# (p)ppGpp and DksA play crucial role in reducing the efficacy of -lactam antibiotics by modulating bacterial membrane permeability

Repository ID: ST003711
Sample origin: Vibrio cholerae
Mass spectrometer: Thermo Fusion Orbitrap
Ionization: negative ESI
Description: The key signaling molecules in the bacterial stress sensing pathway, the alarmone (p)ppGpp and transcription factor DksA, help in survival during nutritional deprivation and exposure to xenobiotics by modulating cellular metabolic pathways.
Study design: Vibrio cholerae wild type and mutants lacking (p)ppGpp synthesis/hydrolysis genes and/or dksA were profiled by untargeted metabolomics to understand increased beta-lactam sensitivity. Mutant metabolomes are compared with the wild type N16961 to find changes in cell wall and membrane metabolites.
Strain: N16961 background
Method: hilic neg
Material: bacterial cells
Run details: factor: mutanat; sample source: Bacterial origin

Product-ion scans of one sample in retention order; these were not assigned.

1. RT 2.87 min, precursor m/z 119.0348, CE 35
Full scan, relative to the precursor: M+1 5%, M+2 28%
[59.014,100]

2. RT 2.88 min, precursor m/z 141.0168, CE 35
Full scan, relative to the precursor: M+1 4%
[59.013,100] [105.019,2]

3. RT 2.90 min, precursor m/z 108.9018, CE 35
[50.659,77] [55.221,85] [57.180,83] [74.158,90] [83.031,87] [88.740,100]

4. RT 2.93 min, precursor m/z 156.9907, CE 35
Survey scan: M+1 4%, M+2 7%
[59.014,100]

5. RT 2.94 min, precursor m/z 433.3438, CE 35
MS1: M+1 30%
[59.013,7] [210.013,2] [374.244,100] [389.034,2]

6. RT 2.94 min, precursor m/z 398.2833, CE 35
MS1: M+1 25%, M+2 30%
[59.014,100]

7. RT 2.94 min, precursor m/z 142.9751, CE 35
[59.013,100] [69.017,3] [76.895,2]

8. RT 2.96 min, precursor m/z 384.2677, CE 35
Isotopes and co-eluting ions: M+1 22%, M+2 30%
[52.056,78] [67.924,79] [82.105,83] [129.077,83] [163.016,100] [222.824,95] [376.981,96]

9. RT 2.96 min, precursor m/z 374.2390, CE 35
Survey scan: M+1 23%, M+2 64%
[59.013,89] [126.004,4] [239.888,4] [255.088,5] [268.216,4] [367.672,5] [374.244,100]

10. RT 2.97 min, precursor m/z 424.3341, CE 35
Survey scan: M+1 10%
[59.013,100] [60.017,12] [60.993,11] [61.018,9]

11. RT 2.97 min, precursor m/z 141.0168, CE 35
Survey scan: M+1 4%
[59.013,100]

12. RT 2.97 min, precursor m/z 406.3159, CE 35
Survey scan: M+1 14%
[52.069,22] [59.014,100] [80.016,20] [95.032,20] [108.901,57] [110.899,41] [124.853,25] [140.900,21] [149.983,22] [149.990,37] [150.004,29] [178.123,20] [233.976,18]

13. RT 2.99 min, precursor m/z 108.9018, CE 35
[52.983,84] [56.556,73] [58.126,90] [59.332,80] [65.118,100] [68.005,89] [80.164,78] [85.295,85] [95.147,74] [98.891,77] [105.435,81]

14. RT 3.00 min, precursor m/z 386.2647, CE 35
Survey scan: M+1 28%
[59.013,100] [61.988,73] [85.048,51] [130.112,52] [237.091,89] [277.827,64]

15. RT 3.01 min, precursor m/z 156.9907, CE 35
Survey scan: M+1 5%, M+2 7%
[59.013,100]

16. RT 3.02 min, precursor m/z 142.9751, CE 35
[59.013,100] [60.916,3] [72.931,3] [77.989,3] [129.866,3]

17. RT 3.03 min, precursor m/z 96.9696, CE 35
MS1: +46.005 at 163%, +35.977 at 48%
[56.591,25] [58.859,28] [60.993,100] [65.291,28] [71.140,22] [71.203,23] [85.872,23]

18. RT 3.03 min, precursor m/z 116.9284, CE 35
[73.029,100] [99.008,7]

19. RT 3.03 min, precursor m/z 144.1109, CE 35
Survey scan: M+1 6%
[127.016,30] [144.110,100]

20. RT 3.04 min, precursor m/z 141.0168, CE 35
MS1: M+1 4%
[59.013,100]

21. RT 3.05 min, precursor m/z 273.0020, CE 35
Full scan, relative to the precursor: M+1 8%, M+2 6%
[73.029,58] [99.008,8] [117.019,100]

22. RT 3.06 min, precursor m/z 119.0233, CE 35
[59.014,100]

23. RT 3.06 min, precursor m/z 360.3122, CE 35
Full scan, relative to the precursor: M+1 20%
[59.013,50] [61.988,100] [92.928,73] [108.901,32] [112.010,37] [117.019,37] [149.985,37] [150.004,41] [231.766,33] [298.083,37]

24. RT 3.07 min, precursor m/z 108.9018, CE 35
[50.045,100] [54.075,90] [55.997,96] [57.348,93] [60.865,86] [72.718,88]

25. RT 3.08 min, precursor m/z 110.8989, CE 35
[67.030,100] [68.033,7]

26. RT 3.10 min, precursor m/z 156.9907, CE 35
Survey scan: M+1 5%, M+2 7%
[59.014,100]

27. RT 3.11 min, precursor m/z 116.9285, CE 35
[73.029,100] [99.008,7]

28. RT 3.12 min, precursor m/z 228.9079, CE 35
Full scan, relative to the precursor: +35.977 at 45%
[68.887,18] [77.903,17] [149.988,17] [150.009,24] [154.975,100] [190.223,15]

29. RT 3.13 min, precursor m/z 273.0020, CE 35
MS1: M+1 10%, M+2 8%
[73.029,52] [99.008,7] [117.019,100]

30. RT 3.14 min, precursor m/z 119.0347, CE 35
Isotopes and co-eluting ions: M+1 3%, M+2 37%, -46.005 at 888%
[59.014,100]

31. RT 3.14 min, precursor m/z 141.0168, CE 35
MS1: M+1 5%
[59.013,100]

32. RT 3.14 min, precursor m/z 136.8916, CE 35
[50.916,13] [50.927,14] [61.988,18] [71.105,12] [78.086,14] [93.034,22] [93.881,14] [99.925,23] [121.984,12] [136.891,100]

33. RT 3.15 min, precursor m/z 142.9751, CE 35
[56.003,2] [59.014,100] [60.017,2]

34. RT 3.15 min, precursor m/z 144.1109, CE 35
[60.017,41] [61.988,29] [62.969,29] [75.092,29] [117.071,29] [144.110,100]

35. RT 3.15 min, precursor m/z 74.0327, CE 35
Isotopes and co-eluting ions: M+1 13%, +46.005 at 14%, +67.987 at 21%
[50.617,93] [54.437,100] [54.834,91] [55.024,88] [57.609,92] [58.923,83] [62.849,83] [62.894,93] [64.971,85] [66.944,83] [70.929,85] [71.295,100] [72.065,84] [74.033,91]

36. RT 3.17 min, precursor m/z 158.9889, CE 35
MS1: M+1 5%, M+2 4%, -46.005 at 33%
[59.013,100] [60.017,3] [61.018,5]

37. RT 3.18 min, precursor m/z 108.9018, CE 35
[54.466,98] [55.959,87] [65.712,96] [66.031,96] [68.840,100] [78.753,97] [101.416,91]

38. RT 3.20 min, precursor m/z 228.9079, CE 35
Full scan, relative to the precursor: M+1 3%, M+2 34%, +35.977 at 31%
[93.024,13] [145.106,13] [154.975,100]

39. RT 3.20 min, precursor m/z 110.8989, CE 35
[67.030,100] [68.033,9] [70.890,7]

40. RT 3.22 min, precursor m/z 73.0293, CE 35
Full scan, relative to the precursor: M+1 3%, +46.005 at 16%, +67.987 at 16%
[65.894,10] [73.029,100]

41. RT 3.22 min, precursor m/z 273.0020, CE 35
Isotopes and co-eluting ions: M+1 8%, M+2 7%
[73.029,58] [99.008,8] [117.019,100]

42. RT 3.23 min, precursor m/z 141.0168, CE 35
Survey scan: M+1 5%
[59.014,100]

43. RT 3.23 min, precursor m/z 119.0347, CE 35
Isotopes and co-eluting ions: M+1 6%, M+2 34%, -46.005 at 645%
[59.014,100]

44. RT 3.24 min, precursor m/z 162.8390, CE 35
[52.411,23] [52.445,20] [59.013,26] [59.309,26] [60.673,20] [61.988,64] [62.627,24] [63.182,22] [83.245,23] [111.814,25] [121.696,22] [131.266,22] [143.290,24] [162.839,100]

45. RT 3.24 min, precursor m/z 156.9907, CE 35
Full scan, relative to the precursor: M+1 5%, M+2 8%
[59.014,100]

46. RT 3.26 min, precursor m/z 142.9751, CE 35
[59.014,100]

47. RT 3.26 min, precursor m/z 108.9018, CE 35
[50.881,95] [57.118,85] [62.760,84] [62.899,99] [65.655,84] [72.340,82] [83.776,91] [91.624,95] [103.070,100]

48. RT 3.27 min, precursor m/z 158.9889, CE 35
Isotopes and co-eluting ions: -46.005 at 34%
[59.013,100] [60.017,5] [61.018,6] [62.893,2] [150.005,2]

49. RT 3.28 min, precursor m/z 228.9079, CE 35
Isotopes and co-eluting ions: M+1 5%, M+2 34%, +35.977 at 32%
[71.031,14] [154.975,100] [175.959,16]

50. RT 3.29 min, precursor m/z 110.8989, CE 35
[65.059,13] [67.030,100] [70.037,11]

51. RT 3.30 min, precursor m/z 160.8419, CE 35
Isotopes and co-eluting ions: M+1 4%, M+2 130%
[59.013,44] [74.024,68] [75.106,22] [88.076,20] [98.024,21] [107.101,23] [133.952,22] [160.841,100]

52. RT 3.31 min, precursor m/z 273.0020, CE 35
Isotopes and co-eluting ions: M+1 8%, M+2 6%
[73.029,52] [99.008,7] [116.928,2] [117.019,100]

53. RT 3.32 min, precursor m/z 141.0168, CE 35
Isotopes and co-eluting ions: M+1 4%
[59.013,100]

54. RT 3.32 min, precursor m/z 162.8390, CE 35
[61.988,46] [65.960,21] [67.065,20] [162.838,100]

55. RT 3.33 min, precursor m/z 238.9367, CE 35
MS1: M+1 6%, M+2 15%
[59.014,63] [108.016,13] [136.964,11] [154.975,100]

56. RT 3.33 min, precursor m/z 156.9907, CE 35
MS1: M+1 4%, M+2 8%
[59.014,100]

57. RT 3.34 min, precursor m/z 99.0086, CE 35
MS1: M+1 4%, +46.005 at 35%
[50.750,88] [52.071,86] [52.522,86] [66.267,100] [90.036,91] [91.987,93] [94.360,92]

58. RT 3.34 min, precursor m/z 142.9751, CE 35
[59.013,100]

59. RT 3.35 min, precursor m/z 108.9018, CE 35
[50.852,83] [52.504,79] [62.854,81] [66.444,78] [76.998,79] [81.718,73] [83.333,73] [105.255,100]

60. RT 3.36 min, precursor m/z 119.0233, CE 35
[59.014,100]

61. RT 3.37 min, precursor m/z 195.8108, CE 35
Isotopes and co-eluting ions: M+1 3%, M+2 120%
[60.272,7] [66.683,8] [70.276,7] [79.501,7] [87.777,7] [125.900,7] [129.445,7] [132.465,8] [139.373,10] [158.586,8] [160.485,7] [160.842,100] [176.554,9] [195.811,18]

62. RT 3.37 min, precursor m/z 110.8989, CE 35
[57.615,92] [101.191,91] [107.073,100]

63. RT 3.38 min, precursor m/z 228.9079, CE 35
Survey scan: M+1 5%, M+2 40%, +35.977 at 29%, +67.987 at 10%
[73.980,16] [107.128,16] [154.975,100]

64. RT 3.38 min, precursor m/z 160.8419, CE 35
[59.013,22] [61.988,25] [116.928,23] [160.842,100]

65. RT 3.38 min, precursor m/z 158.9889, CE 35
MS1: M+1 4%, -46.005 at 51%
[59.013,100] [60.017,2] [61.018,5] [92.955,2] [120.086,2] [157.114,2]

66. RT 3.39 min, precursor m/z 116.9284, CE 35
[73.029,100] [99.008,7]

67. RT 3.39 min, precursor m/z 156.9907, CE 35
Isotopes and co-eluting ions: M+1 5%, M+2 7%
[59.014,100]

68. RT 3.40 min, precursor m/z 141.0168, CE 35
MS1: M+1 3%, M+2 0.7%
[59.014,100]

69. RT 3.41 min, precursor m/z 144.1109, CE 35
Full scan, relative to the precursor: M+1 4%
[59.013,79] [144.111,100]

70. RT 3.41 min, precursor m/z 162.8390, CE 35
[61.988,37] [74.903,30] [103.077,22] [157.909,24] [162.839,100]

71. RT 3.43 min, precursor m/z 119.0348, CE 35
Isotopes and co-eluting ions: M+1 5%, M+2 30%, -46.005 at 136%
[59.014,100]

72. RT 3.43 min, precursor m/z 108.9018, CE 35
[55.400,97] [59.065,72] [60.784,67] [108.901,100]

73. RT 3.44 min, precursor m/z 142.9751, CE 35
[59.014,100]

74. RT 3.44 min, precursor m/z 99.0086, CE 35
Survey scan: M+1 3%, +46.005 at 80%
[52.958,91] [53.846,78] [55.582,80] [65.472,100] [67.581,80] [70.090,93] [73.843,70] [73.900,79] [96.428,75]

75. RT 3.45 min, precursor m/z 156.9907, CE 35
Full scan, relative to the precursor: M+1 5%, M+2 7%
[59.014,100]

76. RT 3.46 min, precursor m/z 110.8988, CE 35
[54.036,100] [60.001,78] [79.063,93]

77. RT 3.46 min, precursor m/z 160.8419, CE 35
[58.082,25] [59.013,36] [116.928,24] [160.841,100]

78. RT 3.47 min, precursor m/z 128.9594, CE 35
[50.444,90] [52.199,87] [52.556,90] [54.783,82] [57.034,91] [61.370,83] [62.482,81] [63.100,92] [106.152,100]

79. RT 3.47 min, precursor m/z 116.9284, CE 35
[73.029,100] [99.008,7]

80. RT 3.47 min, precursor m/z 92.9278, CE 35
[53.990,47] [59.013,72] [65.014,100] [74.894,49]

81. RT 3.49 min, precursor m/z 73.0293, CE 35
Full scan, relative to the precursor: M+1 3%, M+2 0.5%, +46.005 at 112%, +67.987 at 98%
[57.350,63] [64.332,56] [73.029,100]

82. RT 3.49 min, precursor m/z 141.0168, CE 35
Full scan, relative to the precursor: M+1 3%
[59.014,100]

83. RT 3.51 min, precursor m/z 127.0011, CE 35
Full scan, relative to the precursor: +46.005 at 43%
[59.014,100] [76.896,9] [107.022,9] [114.959,9] [116.150,8]

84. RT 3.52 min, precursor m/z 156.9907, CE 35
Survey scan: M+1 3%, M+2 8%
[59.014,100]

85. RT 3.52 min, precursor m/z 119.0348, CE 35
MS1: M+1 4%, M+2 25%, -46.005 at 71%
[59.014,100]

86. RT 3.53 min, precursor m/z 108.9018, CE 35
[51.980,83] [58.056,88] [63.304,92] [73.472,81] [84.544,85] [89.849,95] [105.984,100]

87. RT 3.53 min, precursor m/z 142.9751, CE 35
[59.014,100]

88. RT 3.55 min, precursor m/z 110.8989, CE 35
[77.904,81] [88.905,88] [100.929,100]

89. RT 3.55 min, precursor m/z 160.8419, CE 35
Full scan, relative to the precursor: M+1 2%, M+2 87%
[59.014,22] [60.013,14] [76.002,16] [100.853,15] [116.928,19] [160.842,100]

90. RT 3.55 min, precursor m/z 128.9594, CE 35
[62.953,100] [82.086,85] [95.026,87] [125.043,97]

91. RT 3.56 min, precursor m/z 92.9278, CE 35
[50.055,45] [51.710,46] [59.013,59] [65.014,100] [71.496,44]
